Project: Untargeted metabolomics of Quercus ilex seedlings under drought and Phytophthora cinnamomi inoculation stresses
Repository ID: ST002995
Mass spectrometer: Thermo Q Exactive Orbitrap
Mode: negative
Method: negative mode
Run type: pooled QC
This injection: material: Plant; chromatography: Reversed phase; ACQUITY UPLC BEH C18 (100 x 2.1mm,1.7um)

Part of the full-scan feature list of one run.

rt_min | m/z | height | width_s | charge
3.57 | 509.0926 | 1.7e6 | 6 | 1
3.57 | 745.1393 | 1.5e6 | 3 | 1
3.57 | 754.0906 | 1.2e6 | 3 | 2
3.58 | 746.0932 | 5.9e6 | 3 | 2
3.58 | 881.1921 | 3.2e6 | 3 | 1
3.59 | 323.1340 | 9.3e5 | 4 | 1
3.59 | 620.0717 | 8.9e5 | 3 | 2
3.59 | 652.1321 | 1.3e6 | 3 | 2
3.60 | 169.0139 | 2.5e6 | 3 | -
3.60 | 343.1027 | 9.3e5 | 4 | 1
3.60 | 110.9757 | 8.5e5 | 43 | -
3.61 | 203.0823 | 3.2e6 | 3 | 1
3.61 | 419.1189 | 1.1e6 | 3 | 1
3.61 | 173.0087 | 9.4e5 | 4 | -
3.61 | 181.0503 | 3.2e6 | 3 | 1
3.61 | 429.1031 | 2.6e6 | 4 | 1
3.61 | 383.0976 | 1.4e6 | 4 | 1
3.63 | 255.0506 | 8.8e5 | 3 | 1
3.64 | 613.1109 | 5.3e6 | 5 | 1
3.64 | 691.1271 | 4.2e6 | 5 | 1
3.64 | 578.1566 | 1.2e6 | 4 | -
3.64 | 355.0664 | 9.1e5 | 4 | 1
3.65 | 113.9886 | 5.3e6 | 3 | -
3.66 | 863.2047 | 2.6e6 | 2 | 1
3.66 | 707.1601 | 1.3e6 | 6 | 1
3.66 | 391.1045 | 1.2e6 | 1 | -
3.66 | 576.1261 | 5.3e6 | 3 | 2
3.66 | 451.1239 | 2.5e6 | 3 | 1
3.66 | 299.0767 | 8.4e5 | 2 | 1
3.66 | 158.0819 | 8.1e5 | 4 | -
3.67 | 137.0241 | 7.5e6 | 3 | 1
3.67 | 739.1869 | 1.1e6 | 5 | -
3.67 | 417.1032 | 9.9e5 | 4 | 1
3.67 | 663.1348 | 7.7e5 | 7 | 2
3.67 | 528.0353 | 1.3e6 | 2 | 2
3.67 | 395.1915 | 1.1e6 | 3 | -
3.67 | 725.2075 | 8.1e5 | 2 | 1
3.68 | 383.0379 | 3.2e6 | 4 | 1
3.68 | 319.0851 | 9.2e5 | 3 | 1
3.69 | 933.0627 | 3.4e6 | 2 | 2
3.69 | 751.1505 | 2.7e6 | 4 | 1
3.69 | 963.1741 | 1.7e6 | 3 | 1
3.69 | 353.0484 | 1.1e6 | 3 | 1
3.69 | 512.0587 | 7.8e5 | 3 | 2
3.69 | 664.0700 | 3.5e6 | 2 | 2
3.70 | 587.0565 | 1.7e6 | 2 | 2
3.70 | 359.0978 | 9.1e5 | 3 | 1
3.70 | 624.0748 | 2.3e6 | 2 | 2
3.70 | 475.0331 | 7.9e5 | 3 | 2
3.71 | 652.0570 | 1.7e6 | 3 | 2
3.71 | 183.0659 | 1.5e6 | 3 | 1
3.71 | 614.0596 | 1.2e6 | 3 | 2
3.71 | 371.0977 | 1.2e6 | 3 | 1
3.73 | 720.1581 | 6.4e6 | 5 | 2
3.74 | 164.9567 | 1.8e6 | 10 | -
3.74 | 194.9462 | 1.2e6 | 10 | -
3.74 | 78.9589 | 2.0e6 | 13 | -
3.74 | 721.1392 | 1.6e6 | 2 | 1
3.75 | 401.1083 | 1.8e6 | 3 | 1
3.75 | 313.0561 | 7.6e5 | 4 | 1
3.76 | 725.1715 | 4.6e6 | 6 | 1
3.76 | 174.9558 | 1.2e6 | 10 | -
3.76 | 389.0874 | 1.0e6 | 3 | 1
3.76 | 633.0725 | 5.5e6 | 3 | 1
3.76 | 393.0492 | 2.0e6 | 3 | 1
3.76 | 316.0324 | 1.8e6 | 3 | 2
3.76 | 864.1895 | 1.2e6 | 6 | 2
3.77 | 309.1187 | 3.7e6 | 3 | 1
3.77 | 728.1555 | 9.2e5 | 10 | 2
3.77 | 481.1349 | 8.4e5 | 3 | 1
3.77 | 222.0768 | 7.5e5 | 3 | -
3.78 | 723.1557 | 2.4e6 | 3 | 1
3.78 | 241.0714 | 1.3e6 | 3 | 1
3.78 | 591.1137 | 4.6e6 | 4 | 1
3.78 | 651.0502 | 3.6e6 | 2 | 2
3.78 | 613.0529 | 3.1e6 | 3 | 2
3.78 | 407.0648 | 1.4e6 | 3 | 1
3.78 | 601.0541 | 1.3e6 | 3 | 2
3.78 | 189.0766 | 1.0e6 | 4 | -
3.78 | 305.0661 | 8.1e5 | 4 | 1
3.79 | 584.1241 | 1.8e6 | 9 | 2
3.79 | 210.0405 | 1.5e6 | 3 | 1
3.80 | 395.1915 | 3.2e6 | 2 | 1
3.80 | 389.1083 | 8.9e5 | 3 | 1
3.81 | 746.0933 | 5.0e6 | 3 | 2
3.81 | 112.9822 | 1.7e6 | 3 | -
3.81 | 508.1002 | 1.3e6 | 3 | 2
3.81 | 346.1137 | 1.3e6 | 3 | 1
3.81 | 451.2179 | 1.1e6 | 3 | 1
3.81 | 300.1083 | 3.5e6 | 2 | 1
3.82 | 419.0978 | 3.6e6 | 4 | 1
3.82 | 483.0775 | 1.3e6 | 3 | 1
3.82 | 1017.2085 | 1.3e6 | 2 | 1
3.82 | 612.0745 | 1.1e6 | 4 | 2
3.82 | 721.6659 | 7.5e5 | 2 | -
3.82 | 355.0665 | 2.4e6 | 3 | 1
3.82 | 892.1374 | 1.8e6 | 2 | 2
3.82 | 689.1496 | 1.1e6 | 4 | 1
3.82 | 609.1245 | 7.7e5 | 3 | 1
3.83 | 91.0035 | 7.7e6 | 3 | -
